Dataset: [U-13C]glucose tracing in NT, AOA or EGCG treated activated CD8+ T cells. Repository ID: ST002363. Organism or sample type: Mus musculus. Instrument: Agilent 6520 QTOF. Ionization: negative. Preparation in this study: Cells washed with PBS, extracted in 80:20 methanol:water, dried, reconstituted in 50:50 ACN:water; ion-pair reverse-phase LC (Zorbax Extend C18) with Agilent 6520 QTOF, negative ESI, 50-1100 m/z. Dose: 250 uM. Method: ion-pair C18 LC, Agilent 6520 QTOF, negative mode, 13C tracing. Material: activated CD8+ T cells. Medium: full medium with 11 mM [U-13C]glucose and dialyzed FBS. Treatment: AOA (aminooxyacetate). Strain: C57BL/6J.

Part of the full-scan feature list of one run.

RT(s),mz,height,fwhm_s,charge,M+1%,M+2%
387,505.835,1.9e3,2,-,-,-
387,867.387,1.9e3,1,-,-,-
387,1187.274,1.9e3,1,-,-,-
387,1132.633,1.8e3,1,-,-,-
387,832.739,1.7e3,1,-,-,-
387,842.053,1.4e3,2,-,-,-
387,1252.593,1.3e3,1,-,-,-
387,1434.518,1.3e3,1,-,-,-
387,1299.901,1.2e3,1,-,-,-
387,1192.612,1.1e3,1,-,-,-
387,114.026,1.1e3,2,-,-,-
387,196.950,3.7e3,2,-,-,-
387,112.023,3.6e3,2,-,-,-
387,892.718,3.3e3,2,-,-,-
387,900.046,2.1e3,1,-,-,-
387,952.693,1.8e3,1,-,-,-
387,316.909,1.8e3,2,-,-,-
387,772.758,1.7e3,2,-,-,-
388,277.032,3.4e3,2,-,-,-
388,436.869,1.5e3,3,-,-,-
388,216.017,2.7e3,1,-,-,-
388,201.071,2.0e3,1,-,-,-
388,179.056,2.2e3,1,-,-,-
388,544.953,1.6e3,5,-,-,-
388,420.144,1.5e3,3,-,-,-
388,222.049,4.1e3,1,-,-,-
388,378.144,3.0e3,1,-,-,-
388,980.645,1.9e3,1,-,-,-
388,446.978,1.4e3,2,-,-,-
388,1002.632,1.4e3,2,-,-,-
388,1040.627,1.1e3,2,-,-,-
388,1100.607,1.1e3,1,-,-,-
389,904.652,1.6e3,1,-,-,-
389,298.066,1.5e3,2,-,-,-
389,396.861,2.3e3,1,-,-,-
389,784.694,2.0e3,3,-,-,-
389,680.747,1.7e3,4,-,-,-
389,544.774,1.6e3,4,-,-,-
389,926.637,1.2e3,2,-,-,-
389,288.887,1.1e3,4,-,-,-
390,426.856,4.4e3,4,-,-,-
390,642.751,3.3e3,4,-,-,-
390,470.820,2.0e3,4,-,-,-
390,710.737,1.7e3,3,-,-,-
390,342.875,1.2e3,4,-,-,-
390,448.839,3.4e3,4,-,-,-
390,522.793,3.4e3,4,-,-,-
390,180.974,2.0e3,4,-,-,-
390,274.886,1.9e3,5,-,-,-
390,378.135,1.4e3,3,-,-,-
390,732.723,1.2e3,3,-,-,-
390,328.879,3.1e3,4,-,-,-
390,957.970,3.0e3,6,-,-,-
390,374.886,2.2e3,4,-,-,-
390,464.852,1.6e3,4,-,-,-
390,565.818,1.4e3,3,-,-,-
390,578.791,1.1e3,3,-,-,-
390,396.864,2.3e3,3,-,-,-
390,154.967,1.5e3,2,-,-,-
390,244.899,1.3e3,3,-,-,-
391,322.914,2.8e3,4,-,-,-
391,536.786,1.3e3,4,-,-,-
391,102.956,1.9e3,4,-,-,-
391,132.867,1.8e3,7,-,-,-
391,390.900,1.6e3,4,-,-,-
391,606.795,1.2e3,4,-,-,-
391,156.925,1.9e3,5,-,-,-
391,222.916,1.2e3,4,-,-,-
391,956.976,2.1e3,4,-,-,-
392,416.828,1.2e3,4,-,-,-
392,134.865,1.9e3,7,-,-,-
392,394.846,1.6e3,5,-,-,-
392,132.945,1.5e3,7,-,-,-
392,565.813,1.5e3,3,-,-,-
393,745.755,1.2e3,2,-,-,-
393,111.019,3.9e3,2,-,-,-
393,295.078,2.2e3,2,-,-,-
393,236.014,1.4e3,2,-,-,-
394,625.878,2.1e3,3,1,12,28
394,767.818,1.7e3,3,1,19,-
394,179.056,1.6e3,3,-,-,-
394,291.064,1.2e3,4,-,-,-
394,270.015,2.7e3,3,-,-,-
394,216.036,2.1e3,2,-,-,-
394,363.982,1.8e3,3,-,-,-
394,669.845,1.5e3,3,-,-,-
394,527.903,4.3e3,3,1,13,24
394,269.014,3.2e3,2,-,-,-
394,647.860,2.6e3,3,1,14,31
394,204.004,2.2e3,3,-,-,-
394,269.975,1.9e3,2,-,-,-
394,578.991,1.4e3,2,-,-,-
394,718.918,1.4e3,2,1,26,-
394,196.035,1.3e3,6,-,-,-
394,288.987,1.3e3,2,-,-,-
394,576.980,3.4e3,2,-,-,-
394,598.964,2.0e3,2,1,30,-
394,194.029,1.8e3,3,-,-,-
394,696.937,1.5e3,2,1,35,-
394,359.044,2.5e3,2,1,24,-
394,459.028,2.4e3,3,-,-,-
394,341.074,2.3e3,2,-,-,-
394,479.003,2.3e3,2,-,-,-
394,168.027,2.2e3,2,-,-,-
394,409.951,1.5e3,3,-,-,-
394,461.035,1.4e3,2,-,-,-
394,460.031,1.2e3,2,-,-,-
395,339.069,3.9e3,2,-,-,-
395,435.038,3.6e3,2,1,26,-
395,320.097,3.6e3,2,-,-,-
395,340.074,2.1e3,2,-,-,-
395,437.045,2.0e3,2,-,-,-
395,321.101,1.7e3,2,-,-,-
395,249.037,1.4e3,3,-,-,-
395,132.048,2.2e3,3,-,-,-
395,131.047,2.2e3,3,-,-,-
395,271.019,1.2e3,3,-,-,-
395,322.103,1.2e3,2,-,-,-
395,248.036,3.2e3,4,-,-,-
395,617.050,1.9e3,1,-,-,-
395,105.066,1.6e3,3,-,-,-
395,807.892,1.6e3,2,1,26,-
395,249.034,1.2e3,3,-,-,-
395,247.033,4.3e3,4,-,-,-
395,567.975,4.1e3,2,1,21,28
395,497.092,3.3e3,2,1,30,-
395,687.933,2.3e3,1,-,-,-
395,785.910,1.6e3,2,-,-,-
395,619.053,1.2e3,1,-,-,-
396,104.063,2.2e3,3,-,-,-
396,799.063,2.0e3,2,1,33,-
396,499.097,1.8e3,2,1,38,-
396,679.105,2.7e3,2,1,39,45
396,897.040,2.0e3,2,-,-,-
396,331.063,1.5e3,2,-,-,-
396,272.089,2.9e3,2,1,27,-
396,875.059,1.7e3,2,1,41,-
396,288.064,1.7e3,2,-,-,-
396,661.133,2.4e3,2,1,53,-
396,430.046,2.0e3,3,-,-,-
397,755.101,4.3e3,2,1,34,47
397,406.120,1.1e3,2,-,-,-
397,711.139,1.4e3,2,1,36,59
397,386.080,1.3e3,2,-,-,-
398,643.970,2.2e3,3,-,-,-
398,502.035,1.8e3,2,-,-,-
398,665.952,3.1e3,4,1,26,40
398,785.910,2.0e3,2,-,-,-
398,248.973,1.8e3,1,-,-,-
398,283.053,1.4e3,2,-,-,-
398,554.822,4.5e3,7,-,-,-
398,195.030,3.8e3,3,-,-,-
398,196.033,1.3e3,2,-,-,-
398,192.022,1.3e3,7,-,-,-
399,696.763,3.3e3,6,-,-,-
399,236.022,2.4e3,2,-,-,-
399,505.925,1.2e3,4,-,-,-
399,674.781,2.1e3,6,-,-,-
399,74.024,1.6e3,3,-,-,-
399,816.721,1.5e3,7,-,-,-
399,407.945,1.3e3,3,-,-,-
399,576.804,4.4e3,6,-,-,-
399,203.068,2.5e3,1,-,-,-
399,305.996,2.2e3,2,-,-,-
399,477.927,1.6e3,2,-,-,-
399,186.038,4.5e3,2,-,-,-
399,357.968,2.7e3,2,-,-,-
399,259.091,2.3e3,2,-,-,-
399,221.051,2.3e3,3,-,-,-
399,203.066,2.1e3,3,-,-,-
399,176.009,1.9e3,1,-,-,-
400,718.745,1.6e3,4,-,-,-
400,318.875,1.3e3,6,-,-,-
400,176.007,2.2e3,2,-,-,-
400,248.967,3.8e3,2,-,-,-
400,274.886,1.3e3,5,-,-,-
400,102.956,1.2e3,5,-,-,-
400,352.900,1.1e3,4,-,-,-
401,306.899,1.3e3,5,-,-,-
401,154.927,3.7e3,6,-,-,-
401,232.944,3.0e3,5,-,-,-
401,598.786,2.3e3,5,-,-,-
401,478.828,2.3e3,5,-,-,-
401,254.926,1.9e3,4,-,-,-
401,132.867,1.7e3,7,-,-,-
401,205.991,1.6e3,3,-,-,-
401,467.890,1.6e3,2,-,-,-
401,156.925,1.4e3,5,-,-,-
401,180.975,1.3e3,4,-,-,-
401,358.867,1.3e3,4,-,-,-
402,113.989,4.3e3,8,-,-,-
402,284.915,3.6e3,5,-,-,-
402,227.971,3.4e3,2,-,-,-
402,347.929,1.9e3,2,-,-,-
402,69.069,1.3e3,4,-,-,-
402,134.865,1.6e3,15,-,-,-
402,132.945,1.4e3,7,-,-,-
402,226.982,1.3e3,7,-,-,-
402,283.059,1.1e3,4,-,-,-
402,98.973,1.2e3,7,-,-,-
404,273.970,2.5e3,7,-,-,-
404,195.031,2.6e3,10,-,-,-
404,393.929,2.3e3,6,-,-,-
404,349.966,1.9e3,5,-,-,-
404,254.999,2.6e3,5,-,-,-
404,267.072,2.4e3,4,-,-,-
404,196.036,1.3e3,7,-,-,-
405,232.013,4.1e3,4,-,-,-
405,491.906,2.3e3,5,-,-,-
405,513.889,1.6e3,5,-,-,-
405,276.101,1.2e3,5,-,-,-
405,408.012,2.8e3,3,-,-,-
405,548.954,1.3e3,4,1,48,-
405,409.015,3.7e3,4,-,-,-
405,89.044,2.7e3,3,-,-,-
405,311.037,1.8e3,3,-,-,-
405,373.954,1.8e3,5,-,-,-
405,116.013,1.8e3,3,-,-,-
405,293.071,1.4e3,1,-,-,-
405,428.992,2.9e3,4,1,44,-
405,444.074,2.5e3,3,-,-,-
405,90.047,2.4e3,2,-,-,-
405,331.013,1.5e3,4,-,-,-
405,446.082,1.3e3,3,-,-,-
405,310.036,1.3e3,3,-,-,-
406,114.017,3.5e3,3,-,-,-
406,292.066,3.4e3,4,-,-,-
406,444.077,2.2e3,3,-,-,-
406,305.036,1.4e3,3,-,-,-
406,442.069,2.8e3,3,-,-,-
406,117.011,2.2e3,3,-,-,-
406,410.019,2.1e3,4,-,-,-
406,445.077,2.0e3,3,-,-,-
406,443.074,1.5e3,2,-,-,-
406,71.014,1.2e3,3,-,-,-
406,233.016,2.1e3,4,-,-,-
406,248.974,1.9e3,2,-,-,-
406,430.997,1.7e3,3,-,-,-
406,309.032,2.9e3,4,-,-,-
406,327.019,1.7e3,5,-,-,-
407,101.071,1.9e3,4,-,-,-
407,411.017,1.2e3,2,-,-,-
407,314.117,1.5e3,3,-,-,-
407,189.050,1.4e3,4,-,-,-
407,194.029,1.3e3,8,-,-,-
407,202.024,1.2e3,5,-,-,-
407,200.017,3.5e3,5,1,21,-
407,313.995,2.5e3,6,-,-,-
407,275.088,2.0e3,2,-,-,-
407,371.037,1.4e3,4,-,-,-
407,189.989,1.3e3,3,-,-,-
407,192.020,1.3e3,8,-,-,-
408,221.998,1.3e3,3,-,-,-
408,335.977,1.4e3,8,-,-,-
408,210.964,1.7e3,6,-,-,-
409,198.917,3.0e3,6,-,-,-
409,389.936,1.2e3,7,-,-,-
409,248.971,2.5e3,4,-,-,-
409,269.979,1.7e3,10,-,-,-
409,174.946,1.2e3,4,-,-,-
409,116.928,1.1e3,6,-,-,-
410,154.928,2.9e3,4,-,-,-
410,152.002,2.2e3,3,-,-,-
410,146.046,2.1e3,5,-,-,-
410,232.943,2.0e3,4,-,-,-
410,284.916,1.8e3,2,-,-,-
410,291.959,1.5e3,6,-,-,-
410,226.981,1.2e3,5,-,-,-
411,132.945,1.3e3,3,-,-,-
411,210.029,1.5e3,3,-,-,-
411,391.953,1.1e3,3,-,-,-
412,426.035,2.3e3,2,1,30,-
412,194.030,1.2e3,8,-,-,-
412,307.077,3.7e3,3,-,-,-
412,271.992,2.5e3,4,-,-,-
412,309.083,2.2e3,2,-,-,-
412,293.974,1.6e3,5,-,-,-
412,381.099,1.5e3,1,-,-,-
412,328.059,1.5e3,3,-,-,-
412,310.090,1.3e3,2,-,-,-
412,384.979,4.3e3,2,-,-,-
412,261.073,2.9e3,3,-,-,-
412,342.066,2.1e3,2,-,-,-
413,553.031,2.0e3,2,-,-,-
413,272.087,1.7e3,1,-,-,-
413,283.112,1.6e3,2,1,24,-
413,173.013,1.2e3,3,-,-,-
413,181.038,2.9e3,2,-,-,-
413,233.078,2.8e3,2,1,15,-
413,351.103,2.4e3,2,-,-,-
413,601.122,2.2e3,2,-,-,-
413,205.019,1.7e3,2,-,-,-
413,382.174,1.4e3,1,-,-,-
413,101.072,1.3e3,2,-,-,-
413,250.061,1.1e3,3,-,-,-
413,109.041,2.6e3,2,-,-,-
413,248.053,2.6e3,3,-,-,-
413,649.216,1.3e3,1,-,-,-
413,148.066,1.5e3,2,-,-,-
413,573.195,2.9e3,1,-,-,-
413,525.100,2.7e3,1,-,-,-
413,477.009,2.2e3,1,-,-,-
414,544.175,2.6e3,3,1,33,39
414,665.220,2.2e3,1,-,-,-
414,574.188,2.0e3,1,-,-,-
414,1017.334,2.3e3,1,-,-,-
414,413.116,2.0e3,3,-,-,-
416,427.147,1.5e3,3,-,-,-
416,479.188,2.6e3,6,-,-,-
416,1159.096,1.8e3,7,1,37,-
418,500.172,2.2e3,9,-,-,-
419,409.104,4.1e3,8,-,-,-
419,411.105,2.1e3,8,-,-,-
419,172.001,1.4e3,10,-,-,-
420,513.146,2.6e3,8,-,-,-
421,132.045,3.9e3,2,-,-,-
421,1017.334,2.8e3,4,1,49,-
421,651.205,1.5e3,2,1,33,-
421,114.019,3.4e3,3,-,-,-
421,285.080,2.6e3,2,1,16,-
421,358.053,1.4e3,2,-,-,-
421,181.026,1.2e3,2,-,-,-
422,617.129,4.1e3,2,1,25,19
422,199.033,3.0e3,3,-,-,-
422,251.005,2.4e3,3,-,-,-
422,477.012,1.2e3,2,-,-,-
422,582.245,2.3e3,2,1,43,38
422,247.058,1.8e3,4,-,-,-
422,347.076,1.3e3,2,-,-,-
422,591.247,1.3e3,2,-,-,-
423,367.061,2.1e3,4,-,-,-
423,171.004,1.4e3,8,-,-,-
423,341.109,1.4e3,3,-,-,-
423,387.114,1.3e3,2,-,-,-
423,602.181,3.4e3,2,1,27,20
423,605.193,1.8e3,2,-,-,-
423,402.165,1.2e3,3,-,-,-
424,373.097,3.9e3,2,-,-,-
424,819.313,3.1e3,2,-,-,-
424,874.281,1.9e3,1,1,29,-
424,559.200,1.8e3,3,-,-,-
424,868.273,1.6e3,2,1,40,24
424,871.277,3.0e3,2,1,29,-
424,562.206,2.4e3,2,-,-,-
424,816.305,2.0e3,2,1,34,19
424,358.143,1.7e3,2,-,-,-
424,822.321,1.5e3,2,-,-,-
424,431.119,1.3e3,3,-,-,-
424,809.281,1.3e3,2,-,-,-
424,146.046,1.3e3,3,-,-,-
424,410.116,1.9e3,2,-,-,-
425,425.068,1.5e3,3,-,-,-
425,360.058,1.2e3,4,-,-,-
425,734.132,1.1e3,3,-,-,-
425,348.118,3.6e3,3,1,23,-
425,422.058,2.9e3,3,-,-,-
425,474.031,1.8e3,3,-,-,-
426,350.117,1.3e3,3,-,-,-
427,323.032,2.2e3,3,-,-,-
427,180.973,1.3e3,7,-,-,-
427,154.928,2.2e3,7,-,-,-
428,252.003,2.2e3,4,-,-,-
428,273.986,1.4e3,3,-,-,-
428,194.946,4.3e3,7,-,-,-
428,252.061,1.3e3,1,-,-,-
428,341.108,1.2e3,5,-,-,-
428,336.885,1.4e3,6,-,-,-
428,295.053,1.3e3,2,-,-,-
429,176.936,2.6e3,7,-,-,-
429,232.944,1.6e3,4,-,-,-
429,69.069,1.4e3,8,-,-,-
429,314.903,1.3e3,6,-,-,-
429,198.917,1.3e3,6,-,-,-
429,248.968,3.4e3,12,-,-,-
429,216.927,4.0e3,6,-,-,-
430,467.142,1.5e3,2,-,-,-
430,389.124,1.9e3,3,-,-,-
430,467.138,1.5e3,3,-,-,-
430,221.053,1.2e3,6,-,-,-
431,226.980,1.3e3,8,-,-,-
431,69.069,1.3e3,3,-,-,-
431,350.030,1.2e3,4,-,-,-
431,360.067,1.1e3,4,-,-,-
432,334.006,4.1e3,3,-,-,-
432,334.004,4.2e3,1,-,-,-
432,352.054,2.9e3,3,-,-,-
432,337.016,2.0e3,3,-,-,-
432,272.006,1.8e3,3,-,-,-
432,306.077,1.3e3,9,-,-,-
432,454.096,2.7e3,2,-,-,-
432,529.119,1.1e3,2,-,-,-
432,451.086,3.0e3,2,-,-,-
432,291.076,1.9e3,3,-,-,-
432,382.119,1.4e3,2,-,-,-
433,315.034,3.8e3,3,-,-,-
433,429.103,3.4e3,2,-,-,-
433,432.113,2.6e3,2,-,-,-
433,285.045,2.4e3,3,-,-,-
433,612.169,2.0e3,2,1,25,-
433,353.052,1.3e3,3,-,-,-
